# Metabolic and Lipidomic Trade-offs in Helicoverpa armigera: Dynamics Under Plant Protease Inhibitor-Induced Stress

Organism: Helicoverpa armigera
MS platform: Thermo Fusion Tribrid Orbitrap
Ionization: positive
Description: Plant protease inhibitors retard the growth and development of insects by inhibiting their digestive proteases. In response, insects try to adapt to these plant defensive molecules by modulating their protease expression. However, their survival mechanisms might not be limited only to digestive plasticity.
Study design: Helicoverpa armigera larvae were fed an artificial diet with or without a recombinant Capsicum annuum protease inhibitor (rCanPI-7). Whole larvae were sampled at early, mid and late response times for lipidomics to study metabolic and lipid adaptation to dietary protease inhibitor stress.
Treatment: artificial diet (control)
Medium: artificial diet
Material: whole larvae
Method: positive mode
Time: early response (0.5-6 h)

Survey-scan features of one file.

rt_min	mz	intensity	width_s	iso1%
9.84	700.5186	1.8e5	13	-
9.84	446.1191	1.6e5	403	-
9.84	788.5783	1.6e5	20	-
9.84	444.4044	1.5e5	13	-
9.84	467.3012	1.5e5	56	-
9.84	948.7136	1.2e5	13	-
9.84	644.5459	9.2e4	13	-
9.84	646.5616	9.1e4	11	-
9.87	780.6091	7.8e5	11	49
9.87	475.3781	3.6e5	11	-
9.87	804.6112	3.4e5	17	26
9.87	202.0776	3.2e5	11	-
9.87	539.5228	3.2e5	26	-
9.87	597.4872	2.6e5	13	-
9.87	645.4966	2.6e5	15	-
9.87	296.2299	2.5e5	11	-
9.87	1182.2774	2.5e5	9	222
9.87	305.2684	2.5e5	26	-
9.87	796.5494	2.3e5	11	-
9.87	496.5090	2.3e5	11	-
9.87	764.5583	2.1e5	9	-
9.87	615.5383	1.9e5	22	-
9.87	789.5842	1.8e5	24	-
9.87	278.2194	1.3e5	22	-
9.87	640.5509	1.2e5	45	-
9.90	835.5326	1.0e6	9	50
9.90	791.5441	8.2e5	9	71
9.90	1192.8104	6.3e5	11	82
9.90	825.5960	4.9e5	11	51
9.90	598.5040	4.5e5	16	-
9.90	750.0294	4.0e5	9	92
9.90	860.4954	3.8e5	15	44
9.90	1181.3169	3.4e5	9	137
9.90	857.5148	3.3e5	16	-
9.90	760.5485	3.1e5	31	-
9.90	1140.8077	2.3e5	15	-
9.90	654.5575	2.1e5	26	-
9.90	952.7452	1.8e5	13	-
9.90	608.4656	1.5e5	33	-
9.90	393.4090	1.4e5	15	-
